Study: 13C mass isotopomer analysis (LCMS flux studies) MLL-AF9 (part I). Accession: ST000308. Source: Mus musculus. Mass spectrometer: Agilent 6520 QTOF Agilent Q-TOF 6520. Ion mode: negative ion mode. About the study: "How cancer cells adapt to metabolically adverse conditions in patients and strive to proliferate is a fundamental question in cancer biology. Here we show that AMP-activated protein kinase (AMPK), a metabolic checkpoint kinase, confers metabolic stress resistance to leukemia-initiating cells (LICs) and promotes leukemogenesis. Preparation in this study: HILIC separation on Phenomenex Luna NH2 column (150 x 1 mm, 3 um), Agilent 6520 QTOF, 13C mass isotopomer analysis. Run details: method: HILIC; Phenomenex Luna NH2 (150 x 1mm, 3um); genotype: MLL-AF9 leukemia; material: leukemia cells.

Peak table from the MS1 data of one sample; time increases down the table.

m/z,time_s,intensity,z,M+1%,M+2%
782.479,685,1.2e3,-,-,-
866.474,686,1.3e3,1,72,-
311.909,687,2.5e3,-,-,-
845.492,687,1.5e3,-,-,-
270.797,688,2.0e3,-,-,-
780.541,688,1.2e3,-,-,-
116.972,689,1.9e3,-,-,-
233.923,690,4.8e3,-,-,-
287.910,692,1.9e3,-,-,-
330.083,692,1.3e3,-,-,-
780.471,693,1.8e3,1,56,-
285.097,694,1.5e3,-,-,-
303.000,694,1.3e3,-,-,-
445.129,694,1.2e3,-,-,-
246.052,694,1.2e3,-,-,-
292.890,695,3.5e3,-,-,-
808.512,695,1.4e3,1,55,-
310.901,696,2.1e3,-,-,-
191.066,696,1.3e3,-,-,-
234.922,697,4.1e3,1,14,-
465.149,697,2.1e3,-,-,-
819.592,697,1.7e3,-,-,-
152.882,698,1.7e3,-,-,-
697.486,698,1.6e3,-,-,-
233.074,698,1.6e3,-,-,-
150.885,699,1.7e3,-,-,-
366.884,699,1.3e3,-,-,-
846.488,700,1.5e3,1,49,-
844.490,701,2.6e3,-,-,-
330.078,701,1.4e3,-,-,-
367.242,703,3.0e3,-,-,-
331.100,703,1.9e3,-,-,-
165.040,704,2.0e3,-,-,-
780.483,704,1.6e3,-,-,-
380.905,706,1.3e3,-,-,-
655.442,709,2.5e3,1,39,-
551.641,709,1.3e3,-,-,-
715.514,710,1.8e3,-,-,-
327.036,711,2.1e3,-,-,-
818.589,712,2.8e3,-,-,-
1066.326,712,2.0e3,1,39,41
406.155,712,1.3e3,-,-,-
550.643,713,1.7e3,-,-,-
641.425,715,2.1e3,1,40,-
465.154,717,1.8e3,-,-,-
780.490,718,1.4e3,-,-,-
326.058,719,2.5e3,-,-,-
647.460,719,1.3e3,-,-,-
445.131,719,1.3e3,-,-,-
797.547,719,1.3e3,-,-,-
283.261,720,1.8e3,-,-,-
369.240,721,1.5e3,-,-,-
274.880,721,1.2e3,-,-,-
487.280,724,1.4e3,-,-,-
627.409,724,1.3e3,1,41,-
261.057,725,2.2e3,-,-,-
274.052,726,1.9e3,-,-,-
303.076,728,1.4e3,-,-,-
796.546,729,2.7e3,-,-,-
770.532,729,1.2e3,-,-,-
613.397,730,1.5e3,1,43,-
780.471,730,1.4e3,-,-,-
452.162,730,1.4e3,-,-,-
507.205,730,1.3e3,1,35,-
330.081,730,1.2e3,-,-,-
173.956,731,1.5e3,-,-,-
235.180,733,1.2e3,-,-,-
283.067,734,2.5e3,-,-,-
347.090,734,1.3e3,-,-,-
143.106,735,1.6e3,-,-,-
288.062,735,1.3e3,-,-,-
287.052,736,4.3e3,-,-,-
111.019,736,2.7e3,-,-,-
261.055,736,1.8e3,-,-,-
324.093,736,1.6e3,-,-,-
275.934,736,1.2e3,-,-,-
674.199,737,1.2e3,-,-,-
274.878,740,1.2e3,-,-,-
369.240,741,1.2e3,-,-,-
329.921,742,2.7e3,-,-,-
585.362,742,1.9e3,1,39,-
844.489,742,1.7e3,-,-,-
647.464,742,1.3e3,1,63,-
380.903,743,1.5e3,-,-,-
326.034,744,1.6e3,-,-,-
331.918,746,2.8e3,-,-,-
329.091,746,2.0e3,-,-,-
306.075,746,1.3e3,-,-,-
997.014,746,1.3e3,-,-,-
276.931,747,4.0e3,-,-,-
168.912,749,1.3e3,-,-,-
769.534,749,1.3e3,-,-,-
69.009,749,1.2e3,-,-,-
391.286,750,1.3e3,-,-,-
96.020,751,1.3e3,-,-,-
285.098,753,1.5e3,-,-,-
330.080,755,1.4e3,-,-,-
277.932,755,1.2e3,-,-,-
356.993,756,2.0e3,-,-,-
332.915,757,4.6e3,-,-,-
196.902,758,2.4e3,-,-,-
317.098,758,1.4e3,-,-,-
233.923,759,3.9e3,-,-,-
119.034,759,2.7e3,-,-,-
465.149,759,2.1e3,-,-,-
396.863,759,1.5e3,-,-,-
276.048,759,1.4e3,-,-,-
260.918,760,4.1e3,-,-,-
314.904,761,4.6e3,-,-,-
131.081,761,4.0e3,1,12,-
174.989,761,1.3e3,-,-,-
638.209,761,1.2e3,-,-,-
192.957,762,4.0e3,-,-,-
311.909,762,2.9e3,-,-,-
159.844,762,2.8e3,-,-,-
637.219,762,2.1e3,-,-,-
335.901,762,1.9e3,-,-,-
557.330,762,1.3e3,-,-,-
337.897,763,2.2e3,-,-,-
209.078,763,1.8e3,-,-,-
440.870,764,1.4e3,1,43,-
333.060,765,3.8e3,-,-,-
313.907,765,3.1e3,-,-,-
338.895,765,1.5e3,-,-,-
317.093,765,1.3e3,-,-,-
161.841,766,3.2e3,-,-,-
209.933,766,1.7e3,-,-,-
214.913,767,3.0e3,-,-,-
160.840,767,1.7e3,-,-,-
329.093,767,1.7e3,-,-,-
327.032,768,2.4e3,-,-,-
194.954,768,1.6e3,-,-,-
513.292,768,1.2e3,-,-,-
174.986,769,1.5e3,-,-,-
174.953,770,2.0e3,-,-,-
136.935,771,3.0e3,-,-,-
198.953,771,2.7e3,-,-,-
128.897,771,1.3e3,-,-,-
148.862,772,2.8e3,-,-,-
270.935,773,1.3e3,-,-,-
388.131,774,2.0e3,-,-,-
209.076,774,1.3e3,-,-,-
423.095,774,1.3e3,-,-,-
529.285,774,1.2e3,-,-,-
331.103,775,2.2e3,-,-,-
522.109,775,2.1e3,1,38,-
195.034,775,1.8e3,-,-,-
347.088,775,1.6e3,-,-,-
445.129,775,1.4e3,-,-,-
389.118,775,1.3e3,-,-,-
347.093,776,1.5e3,-,-,-
327.029,777,2.6e3,-,-,-
515.149,777,1.5e3,-,-,-
71.014,778,3.1e3,-,-,-
288.061,778,1.9e3,-,-,-
211.969,779,2.6e3,-,-,-
162.838,779,1.8e3,-,-,-
261.053,779,1.5e3,-,-,-
114.019,780,4.4e3,-,-,-
191.985,780,3.1e3,-,-,-
119.033,780,1.7e3,-,-,-
303.017,780,1.6e3,-,-,-
154.011,780,1.6e3,-,-,-
207.950,781,2.3e3,-,-,-
271.155,781,1.7e3,-,-,-
289.061,781,1.3e3,-,-,-
326.029,781,1.2e3,-,-,-
339.017,782,1.8e3,-,-,-
317.033,784,1.4e3,-,-,-
244.011,787,1.2e3,-,-,-
143.108,787,1.2e3,-,-,-
337.060,788,4.8e3,-,-,-
225.986,788,4.7e3,1,8,-
221.967,788,3.9e3,1,11,17
359.043,788,1.7e3,-,-,-
130.040,789,3.8e3,-,-,-
188.000,789,1.5e3,-,-,-
197.807,791,1.6e3,-,-,-
227.984,791,1.5e3,-,-,-
261.056,795,1.5e3,-,-,-
389.119,796,1.5e3,-,-,-
423.092,797,1.5e3,-,-,-
390.133,797,1.5e3,-,-,-
329.090,797,1.4e3,-,-,-
768.531,798,1.7e3,-,-,-
529.282,798,1.3e3,-,-,-
517.265,799,1.4e3,-,-,-
513.288,799,1.2e3,-,-,-
635.232,802,3.6e3,-,-,-
380.904,802,1.7e3,-,-,-
235.181,802,1.2e3,-,-,-
335.900,803,2.5e3,-,-,-
173.955,803,2.1e3,-,-,-
174.989,804,1.9e3,-,-,-
389.125,805,1.4e3,-,-,-
529.287,806,1.5e3,-,-,-
489.272,806,1.4e3,1,45,-
576.029,807,4.2e3,1,21,42
662.101,807,3.1e3,1,36,-
720.060,807,2.8e3,1,36,53
